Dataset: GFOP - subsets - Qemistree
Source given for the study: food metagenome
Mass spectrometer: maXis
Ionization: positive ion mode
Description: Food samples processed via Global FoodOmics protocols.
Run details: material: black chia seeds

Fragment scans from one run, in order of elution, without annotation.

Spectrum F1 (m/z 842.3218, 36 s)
275.176	4
292.203	42
293.204	6
438.259	11
600.313	100
601.315	39
602.321	7
762.363	45
763.369	19
764.370	5

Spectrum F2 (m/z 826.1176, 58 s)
188.071	25
189.073	3
205.097	16
206.101	3
622.029	100
623.031	15

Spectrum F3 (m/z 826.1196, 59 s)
188.071	25
189.073	4
205.098	15
206.100	3
622.029	100
623.032	15
624.035	2

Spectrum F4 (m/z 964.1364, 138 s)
137.059	4
343.115	26
644.013	100
645.015	18

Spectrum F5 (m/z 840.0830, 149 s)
219.064	69
220.070	5
622.048	4
644.011	100
645.019	13

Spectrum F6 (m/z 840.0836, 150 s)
219.063	77
220.065	8
643.931	9
644.010	100
645.008	12
646.029	5

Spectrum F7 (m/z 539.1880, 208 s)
147.044	3
175.037	18
539.188	100

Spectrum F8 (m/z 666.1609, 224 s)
130.049	19
163.039	56
237.024	15
272.058	9
358.060	9
375.087	31
429.098	9
504.131	13
622.030	100
623.032	20

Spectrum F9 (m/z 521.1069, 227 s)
127.039	5
137.061	4
145.047	4
189.090	12
200.044	4
201.088	4
219.101	100
220.103	11
237.109	3
295.062	5

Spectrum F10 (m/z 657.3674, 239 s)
657.260	2
657.366	100

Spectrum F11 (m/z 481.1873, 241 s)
137.059	100
138.065	7
237.092	6
253.093	8
265.085	22
285.111	25
297.112	25
298.115	6
387.033	7
405.050	8

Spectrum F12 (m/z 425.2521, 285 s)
307.091	6
423.234	28
425.250	100

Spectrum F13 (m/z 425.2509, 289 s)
423.235	100
425.252	70

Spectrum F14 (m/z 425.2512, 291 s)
423.234	52
425.252	100

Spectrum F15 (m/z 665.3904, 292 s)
141.017	12
201.166	8
203.177	8
337.240	12
407.331	7
425.339	10
453.341	20
471.346	8
622.030	100
623.032	11

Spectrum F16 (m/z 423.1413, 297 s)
137.063	36
381.130	88
399.145	28
421.222	100

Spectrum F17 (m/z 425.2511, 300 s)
269.176	10
272.106	14
423.238	60
425.253	100

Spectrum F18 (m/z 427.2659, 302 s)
367.185	3
425.250	100
427.264	23

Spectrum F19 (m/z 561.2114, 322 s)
137.059	100
161.060	36
175.076	28
265.087	25
297.111	45
411.160	23
439.153	41
440.160	19
451.155	22
471.181	19

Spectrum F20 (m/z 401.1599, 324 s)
103.054	16
119.049	5
131.049	100
132.052	13
133.066	7
137.059	5
147.043	10
161.059	6
163.075	13
179.070	10

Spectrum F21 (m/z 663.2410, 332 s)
159.042	9
202.059	3
323.129	5
383.150	3
424.148	4
425.157	39
426.161	12
427.165	3
622.029	6
663.242	100

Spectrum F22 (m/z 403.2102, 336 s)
145.102	5
209.091	4
345.166	4
363.122	5
403.210	100

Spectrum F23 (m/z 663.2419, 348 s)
131.049	17
161.061	12
163.075	36
341.133	8
425.159	20
603.220	14
622.028	48
660.212	17
661.223	100
663.238	30

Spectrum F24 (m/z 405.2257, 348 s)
405.226	100

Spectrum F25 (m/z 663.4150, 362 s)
281.144	5
335.219	3
351.184	100
352.188	19
353.190	3
369.195	18
370.198	4
663.414	6

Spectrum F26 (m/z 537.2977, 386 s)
86.098	8
104.106	13
146.982	100
240.101	13
335.259	82
357.243	9
471.177	7
481.232	63
482.239	7
537.296	11

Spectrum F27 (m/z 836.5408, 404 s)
146.982	18
337.273	9
338.280	2
359.257	2
483.248	54
484.252	12
485.253	3
542.322	100
543.325	28
544.331	5

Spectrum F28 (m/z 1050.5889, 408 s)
216.063	5
306.281	5
337.274	77
338.277	16
417.242	5
460.283	20
461.285	6
478.293	100
479.295	26
480.298	4

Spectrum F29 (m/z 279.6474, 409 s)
104.108	44
112.991	27
124.999	22
131.002	20
136.931	23
154.942	20
180.958	21
184.073	100
198.968	26
216.979	22

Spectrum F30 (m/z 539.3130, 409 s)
104.107	46
146.982	16
184.074	6
337.206	8
337.275	18
473.198	11
483.249	100
484.251	16
502.330	14
539.314	12

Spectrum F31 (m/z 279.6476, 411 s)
104.108	35
112.992	25
125.000	30
136.932	18
154.943	17
172.953	18
180.959	18
184.074	100
198.969	19
216.978	23

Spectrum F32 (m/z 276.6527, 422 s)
104.108	52
112.990	29
131.000	34
136.932	25
149.011	21
180.961	29
184.073	100
198.970	25
210.967	31
216.977	20

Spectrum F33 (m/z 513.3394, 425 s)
104.105	3
184.074	17
240.099	3
281.166	3
327.291	5
339.217	3
439.307	2
459.245	7
513.340	100

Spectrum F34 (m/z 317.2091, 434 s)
105.034	8
136.933	5
149.061	13
184.074	12
317.211	100

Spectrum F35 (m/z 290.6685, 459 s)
86.096	18
104.107	54
107.085	24
112.992	34
125.000	26
131.004	26
136.932	21
184.073	100
198.969	29
228.978	20

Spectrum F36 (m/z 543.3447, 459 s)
86.096	4
104.107	31
146.982	12
341.306	18
487.280	100
488.284	15
506.360	8
513.810	3
541.371	6
543.346	6

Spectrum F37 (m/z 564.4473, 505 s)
184.074	30
293.188	100
293.690	34
399.346	16
437.362	48
438.367	14
455.374	57
456.378	16
529.411	21
530.416	11

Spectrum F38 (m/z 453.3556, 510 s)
154.941	4
160.075	22
331.213	4
453.357	100

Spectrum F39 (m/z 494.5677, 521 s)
184.077	1
242.284	1
270.317	1
494.566	100

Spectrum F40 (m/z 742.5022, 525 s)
104.108	3
124.999	2
184.074	100
185.076	5
328.117	18
346.128	4
742.502	66

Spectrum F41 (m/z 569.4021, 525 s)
147.119	2
159.114	2
184.075	11
235.166	1
475.356	1
485.283	1
566.418	4
567.361	1
567.419	3
569.403	100

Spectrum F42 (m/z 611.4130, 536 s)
331.193	1
333.204	7
495.367	5
496.371	2
551.394	6
552.394	2
592.401	1
595.427	1
609.436	19
611.414	100

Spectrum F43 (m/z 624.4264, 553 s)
393.971	2
475.994	3
477.990	4
540.006	11
558.017	4
622.029	100
624.427	4

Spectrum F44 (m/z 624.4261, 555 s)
475.993	2
477.989	4
540.006	11
558.015	4
606.415	5
607.420	2
622.029	100
624.426	14

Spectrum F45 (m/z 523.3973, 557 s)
184.075	58
337.274	17
347.094	23
381.331	24
520.328	23
520.391	20
520.580	55
521.383	30
521.585	24
523.399	100

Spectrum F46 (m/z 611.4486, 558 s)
184.077	1
275.066	1
315.196	1
331.188	1
333.205	3
335.220	4
557.369	1
608.405	2
609.413	2
611.449	100

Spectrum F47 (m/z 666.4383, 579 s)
312.099	6
321.112	4
322.112	5
574.390	13
575.391	7
588.405	4
606.415	24
607.420	12
663.482	6
666.437	100

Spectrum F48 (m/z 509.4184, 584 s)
507.397	1
509.418	100

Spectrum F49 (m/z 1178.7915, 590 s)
146.983	8
184.074	100
617.455	13
741.446	18
742.449	7
778.538	44
779.540	20
800.519	68
801.524	29
802.526	8

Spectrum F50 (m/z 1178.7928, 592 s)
146.982	9
184.074	100
617.454	13
741.447	19
742.450	8
778.538	51
779.542	22
800.520	68
801.523	29
802.528	9

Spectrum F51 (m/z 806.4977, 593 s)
146.982	19
184.074	34
500.315	100
501.317	30
518.215	8
595.472	18
596.476	10
619.463	13
743.452	8
803.533	9

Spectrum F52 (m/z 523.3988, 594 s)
104.108	12
184.072	14
270.317	15
520.582	65
521.582	39
523.395	100

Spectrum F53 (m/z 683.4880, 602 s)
86.096	2
184.074	85
185.076	4
349.237	15
350.241	2
405.262	7
545.459	5
546.460	2
683.486	100

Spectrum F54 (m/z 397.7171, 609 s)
95.086	29
167.011	20
169.016	20
181.017	18
199.006	17
213.941	17
215.955	20
228.946	17
230.936	17
339.327	100

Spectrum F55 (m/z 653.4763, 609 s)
177.055	6
335.255	6
650.492	9
651.455	32
653.477	100

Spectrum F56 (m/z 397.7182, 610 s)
167.001	34
228.941	38
339.327	100
340.324	28

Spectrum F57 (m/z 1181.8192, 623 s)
146.982	9
184.074	100
619.471	13
743.463	18
744.468	9
780.555	49
781.559	23
802.536	68
803.541	31
804.543	7

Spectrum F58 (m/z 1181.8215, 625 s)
146.982	8
184.074	100
619.471	12
743.462	18
744.467	7
780.555	50
781.558	22
802.536	67
803.541	31
804.543	7

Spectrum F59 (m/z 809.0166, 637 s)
146.980	13
184.074	100
500.313	44
501.316	11
502.329	47
503.334	10
597.486	10
746.473	10
805.542	21
806.539	11

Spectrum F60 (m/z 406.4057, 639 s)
137.119	8
154.121	16
320.330	24
322.314	12
324.328	11
336.325	7
404.393	6
406.406	100
